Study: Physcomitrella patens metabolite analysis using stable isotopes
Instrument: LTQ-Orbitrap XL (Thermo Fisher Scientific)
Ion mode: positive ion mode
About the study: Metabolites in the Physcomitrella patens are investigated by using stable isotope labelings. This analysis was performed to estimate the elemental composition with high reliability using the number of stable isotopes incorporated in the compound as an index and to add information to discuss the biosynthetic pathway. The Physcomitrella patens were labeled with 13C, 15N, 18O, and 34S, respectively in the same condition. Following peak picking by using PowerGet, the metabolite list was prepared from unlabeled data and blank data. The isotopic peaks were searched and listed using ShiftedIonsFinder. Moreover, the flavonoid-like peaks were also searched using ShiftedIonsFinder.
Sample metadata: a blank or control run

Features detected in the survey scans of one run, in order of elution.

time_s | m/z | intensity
1873 | 402.212 | 5.6e3
1873 | 109.101 | 5.3e3
1876 | 496.312 | 8.1e3
1876 | 127.112 | 8.0e3
1876 | 466.265 | 5.3e3
1876 | 451.310 | 4.0e3
1876 | 255.123 | 3.4e3
1878 | 336.202 | 1.0e4
1878 | 271.213 | 5.4e3
1878 | 198.431 | 5.1e3
1878 | 423.278 | 4.4e3
1878 | 312.217 | 4.0e3
1878 | 316.248 | 3.4e3
1881 | 342.300 | 3.7e3
1884 | 408.296 | 5.7e3
1884 | 650.375 | 3.6e3
1889 | 155.143 | 4.5e3
1889 | 604.369 | 3.4e3
1891 | 292.264 | 1.4e4
1891 | 335.226 | 8.8e3
1894 | 494.260 | 1.2e4
1894 | 421.263 | 7.8e3
1894 | 286.165 | 4.1e3
1894 | 320.170 | 3.3e3
1896 | 227.164 | 4.6e3
1896 | 554.354 | 4.3e3
1896 | 188.630 | 3.7e3
1896 | 357.191 | 3.3e3
1899 | 244.195 | 4.7e3
1899 | 224.186 | 4.7e3
1899 | 468.317 | 4.0e3
1899 | 535.331 | 3.5e3
1899 | 468.280 | 3.4e3
1899 | 400.269 | 3.3e3
1904 | 198.428 | 4.4e3
1904 | 309.206 | 4.0e3
1904 | 337.241 | 3.5e3
1906 | 350.269 | 1.2e4
1906 | 407.247 | 4.3e3
1906 | 414.249 | 3.8e3
1911 | 480.317 | 1.1e4
1911 | 199.133 | 4.2e3
1911 | 201.112 | 4.1e3
1911 | 546.291 | 3.9e3
1914 | 286.201 | 1.3e4
1914 | 314.196 | 7.3e3
1914 | 219.174 | 4.4e3
1914 | 432.223 | 4.1e3
1917 | 295.194 | 3.4e3
1917 | 190.979 | 3.4e3
1919 | 434.170 | 5.4e3
1924 | 410.275 | 1.3e4
1924 | 394.280 | 6.4e3
1924 | 144.982 | 6.2e3
1924 | 463.273 | 3.7e3
1927 | 144.138 | 5.0e3
1929 | 442.338 | 8.1e3
1929 | 406.335 | 4.0e3
1932 | 470.369 | 4.8e3
1932 | 472.291 | 4.1e3
1932 | 442.265 | 3.6e3
1932 | 491.305 | 3.5e3
1932 | 461.294 | 3.5e3
1935 | 280.248 | 7.6e3
1935 | 389.236 | 4.3e3
1940 | 505.320 | 3.4e3
1945 | 184.961 | 3.4e3
1947 | 161.154 | 1.5e4
1947 | 105.091 | 6.9e3
1953 | 312.217 | 4.2e3
1953 | 437.258 | 4.1e3
1953 | 319.194 | 3.8e3
1955 | 374.217 | 1.2e4
1955 | 400.233 | 6.8e3
1955 | 416.228 | 6.5e3
1955 | 464.249 | 4.6e3
1955 | 351.220 | 3.9e3
1955 | 598.379 | 3.4e3
1955 | 348.275 | 3.4e3
1955 | 154.967 | 3.3e3
1958 | 198.431 | 6.3e3
1958 | 510.291 | 6.2e3
1958 | 380.264 | 4.4e3
1958 | 169.977 | 3.9e3
1958 | 153.091 | 3.9e3
1958 | 433.263 | 3.7e3
1958 | 209.117 | 3.7e3
1960 | 243.123 | 5.2e3
1960 | 578.317 | 4.9e3
1960 | 419.247 | 4.2e3
1960 | 664.390 | 3.8e3
1960 | 372.202 | 3.6e3
1960 | 287.185 | 3.5e3
1963 | 435.278 | 4.7e3
1965 | 284.186 | 8.2e3
1965 | 404.319 | 7.2e3
1965 | 484.312 | 5.8e3
1965 | 359.206 | 4.1e3
1965 | 250.209 | 3.3e3
1965 | 433.299 | 3.3e3
1968 | 420.314 | 1.7e4
1968 | 344.243 | 1.4e4
1968 | 364.269 | 6.6e3
1968 | 622.380 | 4.7e3
1968 | 408.223 | 4.2e3
1968 | 149.023 | 3.8e3
1968 | 279.232 | 3.5e3
1968 | 271.190 | 3.5e3
1968 | 375.293 | 3.4e3
1968 | 650.411 | 3.4e3
1970 | 472.244 | 1.2e4
1970 | 273.170 | 9.3e3
1970 | 299.185 | 4.0e3
1973 | 289.165 | 6.2e3
1973 | 520.275 | 4.4e3
1973 | 292.175 | 3.7e3
1975 | 110.522 | 4.9e3
1975 | 343.212 | 3.4e3
1978 | 376.269 | 1.6e4
1978 | 288.290 | 6.2e3
1978 | 604.333 | 3.5e3
1978 | 370.222 | 3.4e3
1981 | 243.159 | 6.8e3
1983 | 353.214 | 4.8e3
1983 | 225.149 | 3.7e3
1983 | 359.298 | 3.4e3
1986 | 278.196 | 4.5e3
1986 | 246.134 | 3.7e3
1986 | 139.112 | 3.6e3
1988 | 301.165 | 9.6e3
1988 | 167.107 | 4.3e3
1988 | 327.217 | 3.6e3
1988 | 495.300 | 3.4e3
1991 | 344.207 | 1.2e4
1991 | 445.317 | 1.2e4
1991 | 330.191 | 9.4e3
1991 | 360.311 | 8.2e3
1991 | 195.138 | 7.0e3
1991 | 564.302 | 4.3e3
1991 | 622.343 | 4.2e3
1991 | 530.333 | 4.1e3
1991 | 135.102 | 3.8e3
1991 | 578.335 | 3.7e3
1991 | 342.191 | 3.4e3
1993 | 322.186 | 6.2e3
1993 | 309.206 | 4.3e3
1993 | 222.149 | 4.0e3
1993 | 186.981 | 3.4e3
1996 | 213.149 | 1.2e4
1996 | 371.290 | 8.8e3
1996 | 326.233 | 6.9e3
1996 | 230.175 | 4.8e3
1996 | 636.359 | 3.9e3
1996 | 253.180 | 3.6e3
1998 | 377.273 | 3.5e3
1998 | 440.285 | 3.4e3
2001 | 436.291 | 8.3e3
2001 | 446.239 | 6.2e3
2001 | 477.289 | 5.2e3
2001 | 516.281 | 4.3e3
2001 | 157.122 | 3.9e3
2001 | 317.215 | 3.8e3
2001 | 618.348 | 3.7e3
2001 | 204.967 | 3.7e3
2001 | 159.969 | 3.6e3
2001 | 255.123 | 3.6e3
2003 | 396.296 | 1.4e4
2003 | 315.180 | 4.0e3
2006 | 368.264 | 9.9e3
2006 | 280.248 | 9.5e3
2006 | 351.238 | 4.7e3
2011 | 287.149 | 3.6e3
2014 | 235.190 | 4.3e3
2016 | 350.254 | 8.4e3
2016 | 414.285 | 3.5e3
2019 | 284.961 | 8.8e3
2019 | 391.252 | 7.5e3
2019 | 286.958 | 6.9e3
2019 | 327.217 | 3.9e3
2019 | 163.991 | 3.5e3
2027 | 373.212 | 1.3e4
2027 | 234.112 | 1.0e4
2027 | 191.164 | 7.4e3
2029 | 200.074 | 7.7e3
2029 | 280.212 | 3.5e3
2029 | 250.209 | 3.5e3
2029 | 564.302 | 3.4e3
2029 | 279.232 | 3.4e3
2032 | 288.290 | 1.5e4
2032 | 198.420 | 5.2e3
2032 | 358.249 | 3.5e3
2032 | 442.280 | 3.4e3
2034 | 424.254 | 1.5e4
2034 | 273.133 | 3.9e3
2034 | 560.307 | 3.6e3
2034 | 169.122 | 3.4e3
2037 | 215.083 | 5.6e3
2039 | 308.243 | 1.3e4
2039 | 498.291 | 5.7e3
2039 | 544.312 | 3.3e3
